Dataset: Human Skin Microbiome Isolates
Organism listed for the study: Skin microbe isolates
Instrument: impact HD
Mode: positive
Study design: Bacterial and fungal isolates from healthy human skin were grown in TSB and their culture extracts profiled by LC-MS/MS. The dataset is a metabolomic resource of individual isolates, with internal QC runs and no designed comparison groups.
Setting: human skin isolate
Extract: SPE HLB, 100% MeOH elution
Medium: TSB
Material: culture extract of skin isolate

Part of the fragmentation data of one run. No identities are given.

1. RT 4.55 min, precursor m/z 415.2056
Major, above 30% of base peak: [119.0588]
Moderate, 10-30%: [107.0570 / 135.0563]
Minor, below 10%: [91.0247 / 92.0282 / 108.0617 / 117.0422 / 120.0627 / 129.0269 / 130.9766 / 148.9887]

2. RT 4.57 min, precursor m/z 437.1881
Major, above 30% of base peak: [437.1874]
Moderate, 10-30%: [397.1735]
Minor, below 10%: [110.0447 / 129.0764 / 130.9776 / 148.9881 / 152.0383 / 303.1112 / 304.1136 / 375.1940 / 398.1717 / 399.1663 / 415.1835 / 435.2667]

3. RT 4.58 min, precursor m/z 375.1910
Major, above 30% of base peak: [343.1645 / 358.1878 / 375.1907]
Moderate, 10-30%: [211.0604 / 344.1678 / 359.1910]
Minor, below 10%: [126.9961 / 130.9770 / 138.9975 / 148.9889 / 151.0011 / 154.9932 / 179.0319 / 195.0658 / 287.0984 / 302.1223 / 315.1296 / 319.1260 / 320.1293 / 360.1896]

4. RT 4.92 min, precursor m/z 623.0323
Major, above 30% of base peak: [477.9842 / 540.0036 / 558.0146 / 623.0309]
Moderate, 10-30%: [331.9443 / 351.9515 / 393.9633 / 413.9704 / 415.9662 / 455.9825 / 475.9900]
Minor, below 10%: [125.9660 / 287.9341 / 289.9305 / 290.9142 / 291.9268 / 329.9474 / 333.9410 / 353.9471 / 373.9571 / 457.9798 / 541.0082]

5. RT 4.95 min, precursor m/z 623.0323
Major, above 30% of base peak: [477.9854 / 540.0042 / 558.0151 / 623.0316]
Moderate, 10-30%: [331.9444 / 351.9503 / 393.9639 / 413.9709 / 415.9651 / 455.9829 / 475.9900 / 541.0067]
Minor, below 10%: [125.9657 / 269.9228 / 287.9348 / 289.9313 / 290.9156 / 333.9400 / 353.9450 / 373.9579 / 395.9593 / 457.9789]

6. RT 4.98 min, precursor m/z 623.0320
Major, above 30% of base peak: [477.9854 / 540.0036 / 558.0150 / 623.0312]
Moderate, 10-30%: [331.9434 / 393.9639 / 413.9706 / 415.9658 / 455.9836 / 475.9904 / 541.0067]
Minor, below 10%: [125.9663 / 287.9350 / 289.9308 / 290.9146 / 329.9471 / 333.9395 / 351.9523 / 353.9468 / 373.9572 / 395.9590 / 457.9775]

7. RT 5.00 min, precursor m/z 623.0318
Major, above 30% of base peak: [477.9854 / 540.0042 / 558.0161 / 623.0322]
Moderate, 10-30%: [331.9436 / 393.9628 / 413.9708 / 415.9665 / 455.9827 / 475.9903]
Minor, below 10%: [269.9232 / 287.9353 / 289.9312 / 290.9152 / 291.9266 / 329.9471 / 333.9384 / 351.9514 / 353.9467 / 373.9561 / 457.9785 / 541.0071]

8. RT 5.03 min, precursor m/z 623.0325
Major, above 30% of base peak: [477.9851 / 540.0037 / 558.0154 / 623.0317]
Moderate, 10-30%: [331.9431 / 393.9633 / 413.9702 / 415.9662 / 455.9825 / 475.9889 / 541.0064]
Minor, below 10%: [125.9658 / 269.9250 / 287.9353 / 289.9312 / 329.9491 / 333.9386 / 351.9515 / 353.9470 / 373.9552 / 457.9785 / 478.9804]

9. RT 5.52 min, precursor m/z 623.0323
Major, above 30% of base peak: [477.9855 / 540.0045 / 558.0159 / 623.0317]
Moderate, 10-30%: [331.9436 / 351.9509 / 393.9636 / 413.9709 / 415.9666 / 455.9827 / 475.9900]
Minor, below 10%: [269.9237 / 287.9358 / 289.9303 / 290.9149 / 291.9267 / 329.9487 / 353.9479 / 373.9567 / 395.9602 / 457.9788 / 541.0080]

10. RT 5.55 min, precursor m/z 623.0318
Major, above 30% of base peak: [477.9856 / 540.0035 / 558.0150 / 623.0312]
Moderate, 10-30%: [331.9429 / 393.9641 / 413.9707 / 415.9661 / 455.9824 / 475.9900 / 541.0059]
Minor, below 10%: [269.9226 / 287.9354 / 289.9307 / 290.9157 / 291.9251 / 329.9486 / 333.9381 / 351.9521 / 353.9468 / 373.9574 / 457.9770]

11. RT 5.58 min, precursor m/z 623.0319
Major, above 30% of base peak: [477.9855 / 540.0042 / 558.0148 / 623.0317]
Moderate, 10-30%: [331.9432 / 393.9637 / 413.9706 / 415.9662 / 455.9830 / 475.9897]
Minor, below 10%: [125.9661 / 269.9248 / 289.9312 / 290.9156 / 291.9274 / 329.9501 / 333.9414 / 351.9505 / 353.9482 / 373.9558 / 457.9778 / 541.0079]

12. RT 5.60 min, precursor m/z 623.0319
Major, above 30% of base peak: [477.9848 / 540.0038 / 558.0153 / 623.0318]
Moderate, 10-30%: [331.9447 / 351.9510 / 393.9633 / 413.9706 / 415.9665 / 455.9826 / 475.9894 / 541.0070]
Minor, below 10%: [125.9660 / 269.9230 / 287.9345 / 289.9307 / 290.9159 / 329.9497 / 353.9471 / 373.9577 / 395.9580 / 457.9784]

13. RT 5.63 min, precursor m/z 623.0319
Major, above 30% of base peak: [477.9854 / 540.0042 / 558.0153 / 623.0320]
Moderate, 10-30%: [331.9444 / 351.9534 / 393.9641 / 413.9711 / 415.9666 / 455.9828 / 475.9892]
Minor, below 10%: [269.9236 / 287.9344 / 289.9319 / 290.9144 / 291.9261 / 311.9369 / 329.9485 / 333.9404 / 353.9467 / 457.9786 / 541.0065]

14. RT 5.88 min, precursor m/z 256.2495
Major, above 30% of base peak: [256.2494]
Moderate, 10-30%: [102.0638 / 116.0810]
Minor, below 10%: [88.0455 / 95.0524 / 114.0633 / 130.0986]

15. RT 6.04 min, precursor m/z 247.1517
Major, above 30% of base peak: [124.0609 / 148.0634]
Moderate, 10-30%: [120.0545 / 165.0921]
Minor, below 10%: [107.0322 / 121.0615 / 125.0611 / 154.0509 / 189.0934]

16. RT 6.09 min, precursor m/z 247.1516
Major, above 30% of base peak: [124.0609]
Moderate, 10-30%: [120.0540 / 148.0647]
Minor, below 10%: [83.0301 / 98.0301 / 103.0252 / 107.0320 / 154.0541 / 165.0939]

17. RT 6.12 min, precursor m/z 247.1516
Major, above 30% of base peak: [124.0608]
Moderate, 10-30%: [107.0309 / 120.0535 / 148.0655]
Minor, below 10%: [98.0296 / 165.0920 / 172.0909 / 206.1253]

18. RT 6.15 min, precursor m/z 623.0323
Major, above 30% of base peak: [477.9853 / 540.0036 / 558.0142 / 623.0316]
Moderate, 10-30%: [331.9449 / 351.9518 / 393.9631 / 413.9703 / 415.9667 / 455.9826 / 475.9896 / 541.0042]
Minor, below 10%: [125.9668 / 287.9355 / 289.9297 / 329.9491 / 349.9549 / 353.9442 / 373.9563 / 395.9609 / 411.9764 / 457.9792]

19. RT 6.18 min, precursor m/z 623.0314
Major, above 30% of base peak: [477.9861 / 540.0043 / 558.0146 / 623.0316]
Moderate, 10-30%: [331.9445 / 351.9496 / 393.9630 / 413.9709 / 415.9651 / 455.9832 / 475.9898]
Minor, below 10%: [125.9669 / 269.9238 / 289.9318 / 290.9149 / 291.9268 / 353.9458 / 373.9582 / 395.9617 / 457.9775 / 478.9867 / 541.0085]

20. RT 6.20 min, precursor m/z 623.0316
Major, above 30% of base peak: [477.9843 / 540.0043 / 558.0151 / 623.0310]
Moderate, 10-30%: [331.9440 / 393.9635 / 413.9706 / 415.9662 / 455.9821 / 475.9886]
Minor, below 10%: [125.9657 / 269.9228 / 287.9359 / 289.9315 / 290.9167 / 291.9263 / 351.9511 / 353.9464 / 373.9554 / 395.9589 / 457.9807 / 541.0056]

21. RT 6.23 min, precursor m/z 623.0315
Major, above 30% of base peak: [477.9856 / 540.0037 / 558.0154 / 623.0321]
Moderate, 10-30%: [331.9436 / 393.9629 / 413.9720 / 415.9669 / 455.9826 / 475.9903 / 541.0052]
Minor, below 10%: [287.9361 / 289.9318 / 290.9157 / 311.9365 / 329.9485 / 351.9506 / 353.9467 / 373.9568 / 395.9599 / 457.9795 / 478.9859]

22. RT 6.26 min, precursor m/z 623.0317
Major, above 30% of base peak: [477.9854 / 540.0033 / 558.0153 / 623.0305]
Moderate, 10-30%: [331.9434 / 393.9633 / 413.9691 / 415.9672 / 455.9832 / 475.9901]
Minor, below 10%: [125.9657 / 269.9254 / 289.9306 / 290.9147 / 311.9368 / 333.9389 / 351.9496 / 353.9476 / 373.9555 / 395.9606 / 457.9785 / 541.0049]

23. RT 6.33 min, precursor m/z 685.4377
Major, above 30% of base peak: [685.4344]
Minor, below 10%: [128.9277 / 184.8676 / 214.9539 / 228.9690 / 240.9513 / 254.9655 / 519.2609]

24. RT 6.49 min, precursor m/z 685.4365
Major, above 30% of base peak: [685.4366]
Minor, below 10%: [184.8708]

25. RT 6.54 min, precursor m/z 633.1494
Major, above 30% of base peak: [633.1530]
Minor, below 10%: [184.8689 / 214.9512 / 266.8738 / 284.9942 / 300.0482]

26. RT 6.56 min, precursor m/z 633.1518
Major, above 30% of base peak: [633.1495]
Minor, below 10%: [104.9620 / 184.8700 / 200.9353 / 214.9545 / 268.9827 / 284.9997 / 301.0513 / 329.2342 / 357.0638]

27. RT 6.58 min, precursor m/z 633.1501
Major, above 30% of base peak: [633.1491]
Moderate, 10-30%: [329.2335]
Minor, below 10%: [123.0154 / 184.8712 / 223.0486 / 226.8618 / 242.8342 / 254.9655 / 284.9949 / 286.9964 / 330.2386 / 355.0666 / 356.0646 / 357.0569 / 358.0528 / 631.3836]

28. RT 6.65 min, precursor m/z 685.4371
Major, above 30% of base peak: [685.4370]
Minor, below 10%: [343.2127]

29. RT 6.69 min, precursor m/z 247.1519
Major, above 30% of base peak: [124.0608]
Moderate, 10-30%: [107.0322 / 125.0646 / 148.0636]
Minor, below 10%: [83.0283 / 154.0486 / 165.0919 / 206.1195]

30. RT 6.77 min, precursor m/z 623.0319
Major, above 30% of base peak: [477.9857 / 540.0051 / 558.0159 / 623.0330]
Moderate, 10-30%: [331.9434 / 351.9537 / 393.9631 / 413.9702 / 415.9646 / 455.9831 / 475.9882 / 541.0056]
Minor, below 10%: [269.9239 / 287.9367 / 289.9315 / 290.9149 / 291.9268 / 329.9490 / 333.9400 / 353.9481 / 395.9603 / 457.9805]

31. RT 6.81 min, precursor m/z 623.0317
Major, above 30% of base peak: [477.9851 / 540.0039 / 558.0156 / 623.0306]
Moderate, 10-30%: [289.9307 / 331.9432 / 351.9514 / 393.9637 / 413.9720 / 415.9695 / 455.9820 / 475.9906 / 541.0078]
Minor, below 10%: [125.9667 / 269.9238 / 287.9342 / 290.9172 / 333.9419 / 373.9577 / 391.9660 / 395.9590 / 457.9805]

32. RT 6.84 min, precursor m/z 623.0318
Major, above 30% of base peak: [477.9858 / 540.0037 / 558.0133 / 623.0319]
Moderate, 10-30%: [331.9431 / 393.9644 / 413.9704 / 415.9647 / 455.9834 / 475.9900 / 541.0070]
Minor, below 10%: [125.9645 / 269.9228 / 287.9331 / 289.9292 / 290.9143 / 311.9360 / 351.9524 / 353.9467 / 395.9608 / 457.9798 / 478.9820]

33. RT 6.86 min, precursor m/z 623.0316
Major, above 30% of base peak: [477.9848 / 540.0038 / 558.0140 / 623.0317]
Moderate, 10-30%: [331.9443 / 351.9511 / 393.9622 / 413.9703 / 415.9664 / 455.9826 / 475.9898]
Minor, below 10%: [125.9663 / 269.9243 / 287.9356 / 289.9313 / 329.9493 / 333.9373 / 353.9479 / 373.9580 / 395.9599 / 457.9798 / 541.0096]

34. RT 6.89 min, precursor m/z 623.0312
Major, above 30% of base peak: [477.9850 / 540.0032 / 623.0317]
Moderate, 10-30%: [393.9645 / 413.9689 / 415.9659 / 455.9826 / 475.9888 / 558.0132]
Minor, below 10%: [269.9253 / 274.9187 / 287.9351 / 289.9299 / 290.9151 / 291.9254 / 331.9430 / 351.9515 / 353.9473 / 373.9608 / 457.9758 / 478.9772 / 541.0053]

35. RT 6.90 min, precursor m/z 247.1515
Major, above 30% of base peak: [124.0612]
Moderate, 10-30%: [107.0325 / 148.0638 / 165.0915]
Minor, below 10%: [83.0293 / 125.0647]

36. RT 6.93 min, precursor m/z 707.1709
Major, above 30% of base peak: [707.1711]
Minor, below 10%: [90.9462 / 172.9604 / 184.8730 / 214.9488 / 228.9658 / 242.8337 / 293.1240 / 355.0569 / 495.2611 / 551.3277 / 552.3335 / 607.3918 / 608.4001 / 663.4463 / 664.4639 / 705.3860]

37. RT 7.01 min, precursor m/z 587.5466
Major, above 30% of base peak: [519.2596 / 587.5466]
Moderate, 10-30%: [520.2632]
Minor, below 10%: [64.9439 / 90.9449 / 184.8672 / 228.9661 / 251.1081 / 475.9964 / 521.2729 / 558.0068 / 584.3950 / 585.4703 / 585.5305]

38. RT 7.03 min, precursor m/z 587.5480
Major, above 30% of base peak: [519.2566 / 587.5471]
Minor, below 10%: [80.9149 / 104.9623 / 158.9417 / 172.9594 / 184.8721 / 186.9748 / 284.7973 / 520.2604 / 521.2668 / 585.4790]

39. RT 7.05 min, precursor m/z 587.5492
Major, above 30% of base peak: [587.5479]
Moderate, 10-30%: [519.2595]
Minor, below 10%: [104.9631 / 158.9403 / 184.8686 / 186.9746 / 200.9309 / 214.9491 / 346.7786 / 497.2745 / 520.2609 / 554.3690 / 558.0102 / 585.4282]

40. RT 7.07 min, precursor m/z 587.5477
Major, above 30% of base peak: [587.5472]
Moderate, 10-30%: [519.2594 / 520.2575]
Minor, below 10%: [104.9633 / 162.9785 / 184.8680 / 186.9772 / 209.9324 / 226.8589 / 252.8616 / 521.2664 / 558.0205 / 585.4348 / 585.5387]

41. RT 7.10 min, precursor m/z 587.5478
Major, above 30% of base peak: [587.5483]
Moderate, 10-30%: [519.2576]
Minor, below 10%: [104.9656 / 123.0154 / 172.9564 / 184.8687 / 284.8047 / 497.2785 / 520.2615 / 521.2694 / 584.3767 / 585.4361 / 585.4966]

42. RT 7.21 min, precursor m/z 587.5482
Major, above 30% of base peak: [587.5477]
Moderate, 10-30%: [519.2592]
Minor, below 10%: [104.9645 / 184.8719 / 200.9352 / 520.2603 / 521.2629]

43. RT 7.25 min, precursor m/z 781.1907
Major, above 30% of base peak: [781.1882]
Minor, below 10%: [116.1155 / 172.9585 / 174.9332 / 184.8677 / 223.0415 / 287.0034 / 519.2523]

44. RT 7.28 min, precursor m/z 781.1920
Major, above 30% of base peak: [781.1882]
Minor, below 10%: [254.9689 / 346.7858 / 355.0605 / 519.2546 / 777.5640 / 779.3378 / 779.5367]

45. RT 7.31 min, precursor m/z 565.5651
Major, above 30% of base peak: [282.2663 / 310.2987]
Moderate, 10-30%: [184.8689 / 186.9767 / 281.2815 / 283.2702 / 299.2947 / 309.3143 / 311.3065 / 327.3292]
Minor, below 10%: [90.9488 / 104.9635 / 158.9405 / 172.9599 / 214.9531 / 240.9513 / 266.8771 / 284.2765 / 300.2964 / 328.3282 / 563.3732 / 565.5646]

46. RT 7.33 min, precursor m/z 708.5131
Major, above 30% of base peak: [495.2619 / 496.2650 / 551.3269 / 552.3300 / 607.3906 / 663.4544]
Moderate, 10-30%: [439.1960 / 497.2735 / 608.3918 / 609.3969 / 664.4583]
Minor, below 10%: [104.9644 / 172.9597 / 184.8681 / 214.9486 / 240.9496 / 495.2209 / 553.3378 / 705.3717 / 705.4139 / 705.5128 / 706.3766]

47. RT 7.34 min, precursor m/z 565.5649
Major, above 30% of base peak: [282.2660 / 310.2993]
Moderate, 10-30%: [184.8680 / 281.2809 / 283.2706 / 299.2936 / 309.3177 / 311.3041 / 327.3279]
Minor, below 10%: [104.9632 / 158.9389 / 172.9607 / 186.9708 / 214.9549 / 266.8819 / 284.8022 / 328.3303 / 563.3376 / 565.5654]

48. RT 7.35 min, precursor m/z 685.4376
Major, above 30% of base peak: [685.4368]
Minor, below 10%: [240.9531]

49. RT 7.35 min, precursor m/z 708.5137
Major, above 30% of base peak: [495.2626 / 551.3287 / 607.3912 / 663.4542]
Moderate, 10-30%: [439.2033 / 496.2667 / 552.3339 / 608.3904 / 664.4580]
Minor, below 10%: [104.9648 / 158.9414 / 172.9561 / 184.8677 / 214.9524 / 226.9360 / 284.8036 / 320.8495 / 440.2045 / 497.2633 / 519.2654 / 705.3674 / 706.3787]

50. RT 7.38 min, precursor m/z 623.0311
Major, above 30% of base peak: [393.9616 / 477.9840 / 540.0041 / 558.0126 / 623.0289]
Moderate, 10-30%: [331.9434 / 413.9714 / 415.9702 / 455.9822 / 475.9913 / 541.0080]
Minor, below 10%: [184.8707 / 212.8940 / 269.9223 / 289.9308 / 290.9146 / 329.9476 / 351.9546 / 395.9590 / 478.9883 / 559.0233 / 621.4327]

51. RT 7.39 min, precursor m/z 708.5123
Major, above 30% of base peak: [495.2627 / 551.3232 / 552.3320 / 607.3919 / 608.3925 / 663.4554]
Moderate, 10-30%: [172.9588 / 184.8684 / 439.1943 / 496.2657 / 609.3946 / 664.4528]
Minor, below 10%: [186.9746 / 200.9326 / 214.9501 / 226.9350 / 228.9697 / 240.9506 / 284.8018 / 459.2023 / 705.3799 / 706.3978]

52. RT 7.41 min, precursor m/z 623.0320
Major, above 30% of base peak: [477.9843 / 540.0033 / 558.0139 / 623.0297]
Moderate, 10-30%: [331.9411 / 393.9623 / 413.9698 / 415.9666 / 455.9791 / 457.9823 / 475.9870 / 541.0075]
Minor, below 10%: [184.8692 / 214.9497 / 269.9257 / 274.9199 / 287.9385 / 289.9280 / 351.9502 / 353.9483 / 373.9558 / 621.4127]

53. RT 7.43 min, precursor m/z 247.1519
Major, above 30% of base peak: [124.0610 / 148.0630]
Moderate, 10-30%: [165.0925]
Minor, below 10%: [83.0318 / 107.0322 / 125.0664 / 149.0685]

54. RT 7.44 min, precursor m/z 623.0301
Major, above 30% of base peak: [415.9651 / 477.9860 / 540.0030 / 558.0145 / 623.0305]
Moderate, 10-30%: [331.9452 / 351.9529 / 393.9637 / 413.9708 / 455.9815 / 475.9866 / 541.0109]
Minor, below 10%: [104.9634 / 158.9431 / 172.9575 / 184.8704 / 214.9498 / 288.9183 / 289.9308 / 290.9143 / 311.9340 / 621.4101]

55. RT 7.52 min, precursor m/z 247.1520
Major, above 30% of base peak: [124.0614]
Moderate, 10-30%: [148.0638 / 165.0931]
Minor, below 10%: [83.0299 / 107.0325 / 149.0615 / 184.8673 / 189.0935]

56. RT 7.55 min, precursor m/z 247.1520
Major, above 30% of base peak: [124.0612]
Moderate, 10-30%: [107.0327 / 148.0630 / 165.0916]
Minor, below 10%: [83.0318 / 125.0637 / 189.0955]

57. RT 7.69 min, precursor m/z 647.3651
Major, above 30% of base peak: [647.3632]
Minor, below 10%: [90.9454 / 104.9639 / 132.9601 / 158.9423 / 172.9569 / 176.9924 / 184.8676 / 186.9748 / 200.9351 / 226.9332 / 240.9528 / 254.9664 / 266.8772 / 519.2589 / 644.6050 / 645.4950 / 645.5440]

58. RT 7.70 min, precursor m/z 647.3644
Major, above 30% of base peak: [647.3641]
Minor, below 10%: [90.9444 / 104.9638 / 172.9576 / 184.8693 / 186.9728 / 195.0791 / 209.0591 / 226.9328 / 240.9516 / 252.8610 / 519.2692 / 585.5157 / 645.3970]

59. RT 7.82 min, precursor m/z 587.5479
Major, above 30% of base peak: [519.2587 / 587.5479]
Moderate, 10-30%: [520.2599]
Minor, below 10%: [90.9468 / 104.9662 / 158.9432 / 172.9594 / 186.9760 / 437.1903 / 521.2615 / 585.3975 / 585.4601 / 585.5290]

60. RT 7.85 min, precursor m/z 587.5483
Major, above 30% of base peak: [519.2568 / 587.5474]
Moderate, 10-30%: [520.2625]
Minor, below 10%: [90.9454 / 104.9651 / 158.9388 / 172.9581 / 176.9939 / 184.8668 / 184.9599 / 186.9745 / 196.9759 / 200.9314 / 240.9506 / 437.1867 / 474.3037 / 521.2596 / 585.4507 / 585.5331]
